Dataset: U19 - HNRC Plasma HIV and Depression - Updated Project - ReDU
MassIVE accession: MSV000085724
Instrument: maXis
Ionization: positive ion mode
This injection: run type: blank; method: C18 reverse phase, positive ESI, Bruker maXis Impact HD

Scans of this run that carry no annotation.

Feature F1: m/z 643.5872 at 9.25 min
BEGIN PEAKS
121.0128[20]
137.0090[31]
153.0043[43]
154.0042[10]
155.0199[30]
156.0195[8]
171.0141[100]
172.0159[16]
173.0140[9]
391.3076[60]
392.3102[18]
393.3018[9]
407.3001[16]
408.3003[10]
640.5588[13]
641.4788[11]
641.5540[8]
643.5861[29]
END PEAKS

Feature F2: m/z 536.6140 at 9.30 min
BEGIN PEAKS
138.0094[6]
184.8847[5]
195.0674[7]
225.0411[7]
282.2788[27]
283.2810[10]
284.3293[10]
285.0080[6]
299.0602[9]
355.0670[8]
475.4022[9]
536.6147[100]
END PEAKS

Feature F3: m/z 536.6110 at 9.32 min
BEGIN PEAKS
153.0044[5]
239.1136[4]
281.2911[5]
282.2802[32]
299.0587[5]
299.3045[5]
311.3016[5]
475.4020[7]
536.6121[100]
END PEAKS

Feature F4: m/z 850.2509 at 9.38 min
BEGIN PEAKS
223.0632[24]
225.0447[9]
281.0546[11]
285.0102[23]
297.0845[12]
299.0636[34]
300.0594[11]
341.0184[8]
355.0703[100]
356.0719[32]
357.0685[20]
359.0296[34]
360.0341[9]
371.1026[45]
372.1006[11]
429.0880[23]
430.0892[9]
445.1208[8]
END PEAKS

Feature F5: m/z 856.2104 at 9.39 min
BEGIN PEAKS
223.0637[13]
287.0099[15]
299.0618[12]
300.0603[14]
301.0624[19]
355.0693[41]
356.0714[21]
357.0695[33]
358.0721[12]
359.0332[13]
360.0279[15]
361.0293[31]
371.1033[19]
372.1070[16]
853.6136[12]
853.7197[13]
854.6257[11]
856.2094[100]
END PEAKS

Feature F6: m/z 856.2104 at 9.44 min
BEGIN PEAKS
223.0608[13]
285.0087[7]
299.0623[27]
300.0641[10]
301.0615[9]
355.0705[30]
356.0686[29]
357.0716[44]
358.0695[18]
359.0284[10]
359.0647[9]
361.0274[12]
372.0994[8]
373.1032[25]
374.1051[9]
430.0899[7]
433.0828[9]
856.2067[100]
END PEAKS

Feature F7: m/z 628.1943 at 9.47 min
BEGIN PEAKS
149.0435[9]
171.0139[13]
223.0634[52]
225.0440[21]
266.9987[9]
281.0515[11]
285.0110[29]
299.0606[33]
300.0625[17]
301.0591[8]
355.0697[100]
356.0697[32]
357.0682[17]
359.0286[19]
360.0278[9]
371.1014[19]
373.0915[8]
429.0849[9]
END PEAKS

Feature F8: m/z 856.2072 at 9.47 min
BEGIN PEAKS
223.0663[10]
285.0108[10]
299.0603[9]
300.0628[7]
301.0618[16]
355.0722[21]
356.0721[30]
357.0665[27]
358.0707[13]
359.0314[12]
360.0305[13]
361.0263[13]
371.0970[11]
431.0945[9]
432.0887[7]
853.6127[10]
853.7400[7]
856.2062[100]
END PEAKS

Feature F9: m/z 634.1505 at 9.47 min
BEGIN PEAKS
223.0630[6]
224.0635[6]
225.0453[5]
225.0630[6]
285.0100[4]
286.0081[4]
287.0072[9]
299.0591[4]
301.0595[5]
355.0695[4]
356.0736[16]
357.0662[23]
358.0645[11]
359.0700[5]
361.0285[8]
362.0226[5]
601.4833[7]
634.1506[100]
END PEAKS

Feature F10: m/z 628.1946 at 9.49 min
BEGIN PEAKS
73.0462[8]
167.0555[11]
223.0640[56]
224.0649[12]
225.0442[26]
266.9988[10]
281.0519[10]
285.0105[43]
286.0105[11]
299.0628[60]
300.0635[13]
301.0610[9]
355.0702[100]
356.0711[38]
357.0697[18]
359.0294[28]
360.0299[9]
371.1016[19]
END PEAKS

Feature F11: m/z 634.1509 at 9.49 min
BEGIN PEAKS
223.0632[8]
224.0628[7]
225.0614[10]
227.0403[7]
285.0119[6]
286.0100[6]
287.0079[7]
299.0645[8]
300.0638[6]
301.0630[8]
302.0605[5]
356.0706[17]
357.0698[21]
358.0708[18]
359.0657[10]
361.0300[7]
373.1001[5]
634.1496[100]
END PEAKS

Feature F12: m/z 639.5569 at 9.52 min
BEGIN PEAKS
121.0139[11]
137.0082[32]
153.0038[36]
155.0193[23]
171.0146[100]
172.0141[10]
173.0117[4]
389.2883[10]
390.2866[5]
391.3059[21]
405.2817[5]
407.3022[27]
408.3021[11]
601.4915[5]
622.5453[4]
636.1450[8]
637.1522[7]
639.5543[33]
END PEAKS

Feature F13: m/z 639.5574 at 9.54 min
BEGIN PEAKS
121.0142[8]
137.0087[28]
138.0097[3]
153.0038[43]
154.0021[5]
155.0183[22]
156.0189[4]
171.0147[100]
172.0151[12]
173.0136[4]
389.2926[10]
391.3069[12]
407.3021[30]
408.3014[15]
409.3073[4]
601.4902[5]
636.1429[4]
639.5524[26]
END PEAKS

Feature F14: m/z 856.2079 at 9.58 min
BEGIN PEAKS
223.0645[14]
285.0097[7]
299.0633[17]
300.0665[11]
301.0582[13]
355.0703[30]
356.0714[29]
357.0702[37]
358.0700[16]
359.0305[9]
360.0337[12]
361.0265[16]
371.1011[8]
372.1003[10]
373.0995[12]
374.1029[8]
431.0898[12]
856.2088[100]
END PEAKS

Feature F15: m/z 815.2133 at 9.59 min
BEGIN PEAKS
149.0473[13]
167.0565[33]
221.0846[12]
225.0421[17]
239.0958[27]
240.0960[12]
281.0532[16]
285.0123[29]
299.0619[67]
300.0648[16]
301.0632[17]
355.0697[100]
356.0739[29]
357.0709[23]
359.0281[24]
415.0392[13]
418.9986[10]
429.0885[8]
END PEAKS

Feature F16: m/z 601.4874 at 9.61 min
BEGIN PEAKS
179.0013[39]
180.9833[14]
194.9969[31]
195.9974[10]
196.9763[10]
197.0126[44]
198.9928[28]
210.9919[23]
213.0067[50]
214.9870[22]
229.0025[61]
230.0034[14]
232.9965[13]
247.0122[31]
267.0901[22]
281.1076[24]
599.5457[9]
601.4856[100]
END PEAKS

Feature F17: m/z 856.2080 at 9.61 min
BEGIN PEAKS
223.0634[14]
285.0100[9]
299.0639[14]
300.0631[8]
301.0606[10]
355.0718[33]
356.0699[28]
357.0683[41]
358.0702[19]
359.0292[12]
359.0640[9]
360.0290[9]
361.0276[14]
371.1017[9]
372.1027[10]
373.0988[12]
431.0904[8]
856.2073[100]
END PEAKS

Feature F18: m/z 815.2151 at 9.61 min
BEGIN PEAKS
149.0446[19]
167.0558[21]
221.0858[15]
225.0434[14]
239.0952[52]
240.0966[11]
281.0536[13]
285.0103[18]
299.0642[79]
300.0637[20]
341.0162[12]
355.0722[100]
356.0710[31]
357.0698[17]
359.0294[32]
415.0364[21]
429.0907[11]
813.6857[11]
END PEAKS

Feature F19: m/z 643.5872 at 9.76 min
BEGIN PEAKS
121.0130[20]
137.0085[41]
138.0085[8]
153.0033[41]
155.0192[30]
156.0195[7]
171.0146[100]
172.0156[12]
173.0118[14]
389.2870[6]
391.3067[47]
392.3069[18]
407.3015[15]
408.3055[11]
640.5560[9]
641.4742[9]
641.5521[14]
643.5897[29]
END PEAKS

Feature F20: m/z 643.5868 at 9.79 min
BEGIN PEAKS
121.0127[18]
137.0082[41]
138.0093[10]
153.0036[50]
154.0039[11]
155.0201[25]
171.0137[100]
172.0145[24]
173.0125[17]
391.3061[53]
392.3084[19]
407.3022[21]
408.3022[9]
601.4854[9]
640.5599[18]
641.4799[7]
641.5554[16]
643.5871[35]
END PEAKS

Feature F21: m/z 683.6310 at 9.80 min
BEGIN PEAKS
137.0080[16]
153.0051[10]
164.0780[5]
171.0157[11]
239.1002[4]
355.0666[5]
359.0261[4]
389.2953[4]
391.3055[24]
392.3035[7]
407.2995[9]
495.2662[7]
643.5848[18]
644.5853[7]
680.5522[44]
681.3904[5]
681.5558[49]
683.6312[100]
END PEAKS

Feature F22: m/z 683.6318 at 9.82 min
BEGIN PEAKS
123.0418[5]
137.0062[7]
153.0041[10]
155.0195[13]
171.0147[18]
172.0140[6]
359.0287[10]
391.3099[16]
392.3034[5]
407.3020[12]
551.3338[7]
607.3808[6]
643.5853[13]
644.5939[8]
680.5593[41]
681.4650[5]
681.5532[28]
683.6298[100]
END PEAKS

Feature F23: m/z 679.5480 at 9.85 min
BEGIN PEAKS
149.1331[3]
153.0048[3]
171.0136[4]
321.3242[3]
322.3145[4]
338.3395[8]
339.3419[5]
391.3064[4]
408.3073[3]
495.2634[4]
551.3478[3]
552.3276[4]
593.3844[3]
641.5660[5]
664.4601[5]
677.4795[4]
677.5569[5]
679.5485[100]
END PEAKS

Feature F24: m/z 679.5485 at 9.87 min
BEGIN PEAKS
95.0844[3]
123.0802[3]
163.1483[3]
171.0130[3]
177.1640[3]
254.9959[5]
338.3383[6]
339.1022[3]
339.3454[8]
407.3023[4]
495.2655[4]
507.2710[3]
551.3354[6]
607.3911[4]
641.5502[3]
677.4796[4]
677.5292[5]
679.5497[100]
END PEAKS

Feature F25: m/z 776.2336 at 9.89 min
BEGIN PEAKS
223.0636[49]
281.0509[13]
286.0108[12]
297.0811[15]
299.0613[54]
300.0656[17]
301.0505[11]
355.0702[100]
356.0672[18]
357.0762[16]
359.0291[32]
360.0287[22]
361.0302[12]
371.1025[34]
429.0884[29]
430.0918[12]
431.0984[13]
773.6549[18]
END PEAKS

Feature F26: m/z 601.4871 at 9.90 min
BEGIN PEAKS
164.9852[16]
179.0008[37]
180.9794[18]
194.9966[40]
197.0111[56]
198.9912[29]
210.9903[22]
213.0068[66]
214.9869[38]
229.0019[93]
230.0019[15]
231.0151[13]
232.9974[23]
247.0125[46]
267.0903[22]
281.1068[20]
599.5362[12]
601.4866[100]
END PEAKS

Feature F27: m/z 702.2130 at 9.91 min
BEGIN PEAKS
167.0560[18]
223.0641[34]
225.0426[21]
281.0544[15]
285.0124[28]
299.0633[52]
300.0637[16]
355.0687[100]
356.0708[39]
357.0681[22]
359.0311[59]
360.0336[15]
371.0991[22]
372.1061[20]
430.0869[18]
699.5790[18]
699.6259[33]
700.5833[21]
END PEAKS

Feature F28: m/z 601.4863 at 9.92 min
BEGIN PEAKS
179.0025[33]
180.9809[15]
194.9973[40]
197.0114[51]
198.9913[27]
210.9911[21]
213.0068[58]
214.0066[13]
214.9868[36]
229.0021[78]
230.0017[19]
231.0147[12]
232.9967[19]
247.0130[36]
267.0914[27]
281.1048[18]
599.5355[12]
601.4865[100]
END PEAKS

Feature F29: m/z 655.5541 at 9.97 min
BEGIN PEAKS
97.1027[7]
137.0093[41]
153.0028[33]
155.0175[21]
171.0145[100]
173.0094[20]
325.2554[16]
327.2660[7]
389.2953[9]
391.3093[13]
407.3016[57]
408.3018[11]
637.5374[15]
638.5419[9]
639.5544[10]
653.5377[11]
653.5757[14]
655.5609[42]
END PEAKS

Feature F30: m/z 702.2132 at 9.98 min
BEGIN PEAKS
167.0559[12]
223.0643[45]
224.0644[9]
225.0442[17]
281.0516[12]
285.0104[29]
297.0831[9]
299.0628[49]
300.0630[12]
341.0190[11]
355.0708[100]
356.0711[34]
357.0688[19]
359.0295[47]
360.0292[14]
361.0275[11]
371.1024[24]
429.0878[21]
END PEAKS
